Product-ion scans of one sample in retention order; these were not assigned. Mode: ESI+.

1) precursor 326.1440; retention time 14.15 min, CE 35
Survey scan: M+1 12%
• 75.9587,5
• 77.0507,4
• 91.0707,3
• 91.0751,5
• 92.0214,3
• 92.0233,3
• 96.9995,4
• 104.0614,3
• 104.0768,3
• 106.1408,2
• 152.1250,3
• 159.9481,3
• 217.9263,2
• 217.9437,2
• 217.9780,3
• 223.9365,4
• 256.2750,4
• 259.8541,3
• 268.1298,3
• 268.1447,20
• 269.1480,100
• 270.1365,2
• 270.1511,16
• 291.7061,3
• 292.6846,3
• 300.1259,2
• 315.7338,5
• 315.7532,4

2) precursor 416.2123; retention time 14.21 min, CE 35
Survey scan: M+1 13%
• 106.0526,18
• 112.8542,15
• 112.8574,13
• 130.9242,18
• 143.0393,21
• 167.0580,17
• 197.1531,14
• 198.8191,14
• 204.7953,14
• 204.8338,30
• 216.2075,15
• 216.2329,18
• 272.2845,17
• 299.1340,100
• 299.2466,13
• 306.2069,20
• 315.7416,34
• 347.2242,15
• 347.2482,14
• 394.6758,18
• 395.9756,14
• 405.4080,23
• 405.4391,14
• 407.7435,16
• 407.8001,20
• 407.8584,15
• 409.2935,76
• 412.7592,14

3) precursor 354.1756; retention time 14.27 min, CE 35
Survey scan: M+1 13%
• 93.8665,31
• 93.8799,53
• 94.0675,32
• 103.9707,45
• 119.1497,40
• 119.1536,56
• 137.0761,34
• 137.0861,32
• 137.0964,31
• 144.8498,54
• 148.8335,37
• 149.1608,30
• 149.1841,37
• 174.0768,54
• 181.0158,33
• 181.0449,86
• 209.0481,42
• 240.2387,100
• 240.2665,33
• 274.1038,35
• 274.1915,37
• 285.9661,32
• 308.9910,40
• 309.6720,30

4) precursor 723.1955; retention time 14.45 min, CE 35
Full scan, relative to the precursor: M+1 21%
• 225.0737,56
• 314.8864,58
• 380.9472,49
• 409.1628,50
• 409.2878,75
• 409.3087,85
• 441.2762,70
• 441.4041,58
• 441.4576,54
• 442.0208,60
• 444.7513,78
• 444.7987,96
• 444.8640,48
• 509.9552,66
• 510.0218,66
• 522.7739,61
• 524.8411,52
• 526.4229,68
• 552.5438,100
• 555.3417,61
• 557.3683,56
• 567.4836,54
• 581.4564,52
• 581.7519,63
• 626.7036,74
• 667.3755,67
• 667.5029,86

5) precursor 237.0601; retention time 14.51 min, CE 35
• 62.9174,5
• 62.9189,5
• 68.0317,4
• 74.9827,4
• 74.9839,4
• 85.9175,4
• 85.9206,5
• 88.8897,3
• 104.0329,4
• 135.8209,5
• 135.8364,4
• 151.0622,6
• 151.0694,4
• 153.0646,5
• 157.1703,4
• 157.1796,4
• 166.0863,100
• 166.1150,4
• 167.0894,13
• 180.0803,5
• 180.1101,11
• 186.1875,6
• 186.2151,5
• 191.0693,5
• 191.0814,16
• 200.2354,8

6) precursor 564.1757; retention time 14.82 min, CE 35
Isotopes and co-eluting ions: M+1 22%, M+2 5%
• 163.1973,44
• 164.0687,45
• 193.8750,58
• 212.9205,48
• 212.9485,51
• 272.0205,53
• 278.9758,46
• 279.0522,63
• 315.7424,51
• 315.8550,66
• 393.3861,100
• 409.2705,98
• 429.0289,55
• 468.4659,53
• 502.4209,66
• 502.5133,68
• 510.1186,52
• 510.3825,54
• 526.1848,97
• 527.0882,55
• 527.2637,92
• 552.3616,46

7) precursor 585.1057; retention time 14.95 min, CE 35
• 154.1128,28
• 183.8034,27
• 183.8135,24
• 203.2243,29
• 238.2660,41
• 325.7243,29
• 381.0714,100
• 394.3574,37
• 438.2499,37
• 456.7178,53
• 480.3327,32
• 480.4153,33
• 515.4918,30
• 515.6927,22
• 526.1064,34
• 539.7921,33
• 581.9917,39
• 582.3409,28

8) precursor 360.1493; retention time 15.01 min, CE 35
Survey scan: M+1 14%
• 86.0438,26
• 93.0302,25
• 117.9364,29
• 146.9005,31
• 146.9061,26
• 160.9774,26
• 160.9954,34
• 176.8342,33
• 176.8617,27
• 202.7854,27
• 202.8111,27
• 265.7267,31
• 265.8347,32
• 307.2343,31
• 315.7268,100
• 318.0095,28
• 325.1145,72
• 334.8805,28
• 350.7540,25
• 356.0045,42

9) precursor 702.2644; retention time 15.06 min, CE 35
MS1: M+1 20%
• 202.0488,22
• 254.0800,26
• 254.0898,25
• 256.9415,22
• 256.9847,30
• 278.9695,21
• 381.0308,29
• 409.1077,19
• 409.2741,100
• 409.3499,18
• 479.3094,22
• 479.3469,32
• 522.9900,26
• 525.9108,19
• 526.3229,30
• 527.3094,20
• 527.6724,28
• 602.1281,21
• 602.2134,25
• 649.5855,18

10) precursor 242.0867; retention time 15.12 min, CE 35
• 84.0808,2
• 128.1073,2
• 144.1019,9
• 158.0811,2
• 168.1020,4
• 196.0969,100
• 197.1001,9
• 213.1601,4

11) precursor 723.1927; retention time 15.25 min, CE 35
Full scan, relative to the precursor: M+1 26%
• 185.0491,30
• 299.9721,27
• 299.9953,29
• 300.0097,41
• 300.0561,31
• 315.7414,64
• 355.8984,24
• 356.3522,24
• 362.1659,28
• 392.2043,33
• 409.2720,100
• 411.9546,25
• 439.4754,35
• 502.0875,25
• 502.3123,66
• 526.0587,39
• 526.1876,79
• 567.0306,43
• 574.7858,25
• 575.0403,28
• 613.7948,26
• 648.2711,37
• 648.3925,35
• 648.9753,25
• 658.0974,26
• 689.3945,28
• 689.6404,36
• 690.6964,42

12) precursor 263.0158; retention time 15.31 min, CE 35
• 62.9511,10
• 62.9533,5
• 73.0780,11
• 74.8742,5
• 74.8773,5
• 77.1024,7
• 77.8958,5
• 77.8998,6
• 87.9564,7
• 91.9994,6
• 100.1126,5
• 103.9462,7
• 127.1664,5
• 144.8285,5
• 156.1423,7
• 169.1417,5
• 177.8339,5
• 216.9928,58
• 227.0669,20
• 227.9650,5
• 228.0503,78
• 232.8267,6
• 232.8704,5
• 232.9225,6
• 239.7709,6
• 245.0769,100
• 245.1499,7
• 245.2269,5

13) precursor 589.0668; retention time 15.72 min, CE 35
• 183.0549,1
• 183.0903,1
• 217.0697,1
• 232.2601,1
• 277.0009,6
• 306.9749,9
• 307.0120,7
• 318.9756,3
• 334.8239,1
• 336.9884,2
• 366.9961,20
• 372.9875,3
• 390.9957,12
• 397.0435,25
• 401.7973,1
• 409.0069,49
• 409.2740,2
• 409.3862,1
• 416.8640,1
• 419.7679,2
• 427.0176,100
• 427.1644,1
• 427.3805,1
• 427.4077,1
• 428.2962,1
• 571.0583,3

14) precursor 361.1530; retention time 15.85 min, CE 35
• 112.0786,19
• 112.0829,19
• 118.1456,19
• 118.1557,18
• 168.9344,22
• 168.9414,21
• 168.9464,17
• 173.0640,20
• 173.0737,29
• 216.8310,21
• 230.2881,22
• 244.3098,17
• 251.1506,30
• 256.7961,22
• 325.1128,100
• 325.1875,26
• 334.8141,17
• 343.1221,69

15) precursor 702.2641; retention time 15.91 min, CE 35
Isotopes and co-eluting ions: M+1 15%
• 272.9256,44
• 315.7238,68
• 356.3804,33
• 366.0858,39
• 366.2114,34
• 366.2933,24
• 389.4407,27
• 398.2312,31
• 398.4351,39
• 409.2700,100
• 440.2778,34
• 460.4280,66
• 468.2003,33
• 480.4937,24
• 515.8233,29
• 515.9073,24
• 526.1165,41
• 526.2592,42
• 581.6608,32
• 620.9962,28
• 690.0776,25

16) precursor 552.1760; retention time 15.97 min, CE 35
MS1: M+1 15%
• 190.9533,28
• 202.1929,25
• 202.2056,26
• 205.1777,36
• 206.1873,42
• 212.9135,32
• 221.9055,57
• 315.7236,100
• 393.7100,29
• 393.9384,38
• 436.6930,33
• 480.5785,29
• 494.0586,42

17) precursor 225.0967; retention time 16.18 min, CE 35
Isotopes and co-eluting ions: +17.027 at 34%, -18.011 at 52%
• 50.9389,34
• 60.0669,28
• 60.0684,22
• 60.0706,26
• 62.0802,24
• 65.9789,22
• 65.9853,23
• 67.0848,20
• 78.8846,20
• 79.0869,31
• 88.9518,26
• 88.9586,34
• 93.9342,23
• 94.8769,27
• 94.8835,22
• 104.0640,41
• 104.0668,34
• 104.0744,27
• 168.1228,36
• 168.1266,25
• 176.8971,28
• 196.0939,46
• 202.0775,40
• 202.0956,25
• 208.9502,35
• 209.0291,100
• 221.0058,29
• 221.0102,31

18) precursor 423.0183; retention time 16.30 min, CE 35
• 127.0957,26
• 154.8008,18
• 154.8173,15
• 169.1741,18
• 169.1806,14
• 182.0656,14
• 182.1126,17
• 182.1150,18
• 183.1014,30
• 208.0619,23
• 236.9718,21
• 248.7236,17
• 253.7550,18
• 253.8034,23
• 253.8441,18
• 253.8691,16
• 256.9153,33
• 280.3487,17
• 292.2300,21
• 326.9533,16
• 334.8091,22
• 337.3253,15
• 356.2222,15
• 362.3475,25
• 380.9212,15
• 381.0384,100
• 404.7247,18
• 409.2618,61

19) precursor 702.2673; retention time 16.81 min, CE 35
• 236.9894,24
• 293.7172,24
• 334.8669,37
• 380.8996,34
• 381.0536,59
• 409.2484,75
• 409.2759,71
• 442.0256,63
• 461.7103,38
• 480.4176,100
• 507.8199,28
• 525.7146,26
• 540.0113,60
• 552.4105,33
• 552.5276,76
• 558.3327,26
• 558.8497,25
• 562.9280,31
• 581.6699,25
• 639.4162,27
• 639.6331,38
• 649.9657,98
• 676.5755,31
• 690.3395,28

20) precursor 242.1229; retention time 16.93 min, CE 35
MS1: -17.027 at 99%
• 66.9916,2
• 66.9950,2
• 78.8818,2
• 78.8873,2
• 78.8920,2
• 112.0485,2
• 135.8231,2
• 144.1019,7
• 146.8102,2
• 152.1077,2
• 152.1228,3
• 169.8091,2
• 196.0420,2
• 196.0970,100
• 197.0879,2
• 197.1002,11
• 200.0708,2
• 201.1859,2
• 201.2089,2
• 201.2300,2
• 213.1597,5
• 217.1938,3
• 218.7794,2
• 230.2165,4
• 230.2726,2

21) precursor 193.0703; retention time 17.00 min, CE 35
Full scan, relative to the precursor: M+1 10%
• 53.9863,56
• 62.9244,56
• 70.0160,59
• 76.0261,54
• 77.0232,83
• 83.9656,61
• 103.9699,70
• 107.1142,78
• 107.1230,63
• 109.9028,52
• 109.9157,53
• 111.0906,58
• 111.1077,97
• 115.8643,71
• 118.0426,89
• 118.0508,77
• 140.9802,55
• 146.0707,74
• 146.0822,59
• 146.0891,77
• 149.0514,53
• 149.0676,56
• 160.0352,100
• 168.1064,89
• 170.9247,65
• 170.9423,66
• 172.8412,58
• 172.8596,60

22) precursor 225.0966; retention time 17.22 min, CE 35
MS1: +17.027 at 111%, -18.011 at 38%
• 62.9066,25
• 63.0937,31
• 76.9172,36
• 77.0999,36
• 81.9252,42
• 88.9274,29
• 88.9289,28
• 96.1112,35
• 96.1256,32
• 102.0157,49
• 102.9089,32
• 103.0606,26
• 103.0638,27
• 111.8509,57
• 113.9017,43
• 128.9288,29
• 138.8846,41
• 140.0018,25
• 140.0066,36
• 144.9076,30
• 161.8400,35
• 165.1027,32
• 165.1158,28
• 185.8216,31
• 185.8306,32
• 209.0066,26
• 209.0295,100
• 223.2602,40

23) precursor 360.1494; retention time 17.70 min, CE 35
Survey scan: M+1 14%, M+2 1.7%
• 108.9164,53
• 154.1617,48
• 163.1313,60
• 182.0813,40
• 195.1483,45
• 195.1519,41
• 204.8026,78
• 310.2740,70
• 315.7368,100

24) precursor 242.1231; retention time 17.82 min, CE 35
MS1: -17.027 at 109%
• 69.0921,5
• 82.0728,3
• 88.0044,4
• 100.1312,4
• 124.1641,2
• 127.1173,4
• 127.9046,3
• 127.9102,3
• 134.0549,3
• 144.1019,12
• 144.9727,3
• 144.9935,3
• 167.9064,3
• 167.9497,3
• 168.0574,3
• 168.1019,7
• 177.8627,3
• 177.8896,3
• 181.8099,3
• 194.2319,3
• 196.0970,100
• 196.1407,4
• 196.2161,3
• 197.1003,22
• 219.0190,3
• 227.9780,3
• 228.0225,3
• 228.0415,4

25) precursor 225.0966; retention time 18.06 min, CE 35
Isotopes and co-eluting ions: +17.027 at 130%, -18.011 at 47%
• 58.0590,22
• 64.9248,21
• 65.9291,29
• 70.0988,33
• 74.0769,24
• 75.8855,26
• 75.8874,45
• 80.9354,22
• 91.8857,32
• 93.0629,21
• 93.0671,34
• 93.0691,23
• 117.0760,27
• 118.9399,29
• 124.8840,43
• 135.1233,27
• 135.1254,27
• 149.9217,28
• 149.9393,29
• 173.9978,23
• 185.0051,38
• 193.0797,24
• 193.1101,22
• 193.1188,29
• 202.1603,24
• 205.0752,29
• 205.0946,22
• 209.0290,100

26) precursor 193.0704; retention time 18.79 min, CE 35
• 58.9948,53
• 62.0060,61
• 62.0116,54
• 68.9574,81
• 74.0666,54
• 82.1151,58
• 87.9286,60
• 87.9346,62
• 87.9399,57
• 89.8953,88
• 95.0998,61
• 95.1153,52
• 95.1171,70
• 100.0690,53
• 100.0735,99
• 107.0152,89
• 107.9496,74
• 109.9266,66
• 111.0094,70
• 111.0161,62
• 132.9540,76
• 133.1668,60
• 133.1754,59
• 139.1704,56
• 140.8319,79
• 140.8374,66
• 163.0503,100
• 171.0876,62

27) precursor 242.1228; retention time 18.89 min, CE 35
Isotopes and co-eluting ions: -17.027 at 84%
• 66.0049,3
• 70.0064,4
• 85.9868,3
• 88.9193,3
• 93.8704,3
• 108.0957,3
• 112.9109,3
• 112.9221,4
• 121.8794,3
• 144.1024,7
• 168.1022,4
• 171.8886,3
• 171.9035,4
• 171.9146,3
• 171.9351,4
• 172.9115,5
• 178.2273,3
• 195.8313,3
• 195.8928,5
• 196.0261,3
• 196.0635,3
• 196.0970,100
• 197.0826,3
• 197.1004,18
• 221.0069,4
• 223.7623,5
• 239.7708,4
• 239.7846,3

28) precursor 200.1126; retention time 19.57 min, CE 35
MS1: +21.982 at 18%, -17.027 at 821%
• 62.9305,9
• 62.9344,12
• 64.9590,18
• 65.9114,9
• 65.9148,11
• 68.8834,13
• 69.0109,10
• 71.0839,10
• 73.0356,9
• 73.0400,10
• 75.8761,12
• 75.9270,15
• 75.9324,9
• 81.9281,10
• 81.9392,13
• 81.9409,9
• 83.8908,10
• 97.0787,20
• 97.0812,12
• 97.8686,17
• 106.9169,11
• 111.8422,9
• 177.0603,14
• 181.9533,39
• 182.0814,100

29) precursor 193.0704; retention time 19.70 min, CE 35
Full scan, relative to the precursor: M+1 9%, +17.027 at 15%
• 51.0437,49
• 60.0732,41
• 63.0890,76
• 64.9885,52
• 65.8895,36
• 76.0493,36
• 76.0512,72
• 76.0548,57
• 77.0962,79
• 105.8586,83
• 108.8449,43
• 108.8544,49
• 108.8590,57
• 110.9625,41
• 110.9735,39
• 110.9805,39
• 122.1480,42
• 126.0291,50
• 126.0450,43
• 129.1337,62
• 129.1434,37
• 130.1079,69
• 131.1189,51
• 145.8175,48
• 145.8272,40
• 175.0401,74
• 184.8724,100

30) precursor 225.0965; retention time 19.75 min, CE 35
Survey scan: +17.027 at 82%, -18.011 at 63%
• 58.9328,17
• 59.9495,19
• 65.0066,16
• 66.0947,24
• 79.9185,23
• 84.8929,16
• 86.0453,17
• 102.0391,16
• 102.9463,17
• 103.0588,21
• 105.1217,18
• 107.8650,18
• 107.8711,17
• 113.0883,17
• 117.0921,23
• 117.1098,18
• 123.9717,21
• 123.9750,20
• 138.0015,24
• 163.8761,17
• 174.8665,20
• 174.8929,21
• 181.8731,17
• 191.0879,19
• 195.2078,18
• 195.8191,19
• 209.0290,100
• 210.1461,17

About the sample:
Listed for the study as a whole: Petroselinum crispum, blank sample
MS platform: LTQ-FT (Thermo Fisher Scientific)
Run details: organism: Petroselinum crispum; cultivar: Paramount; tissue: shoot; treatment: greenhouse grown, 34S labeled
Title: LC-MS analysis of parsley
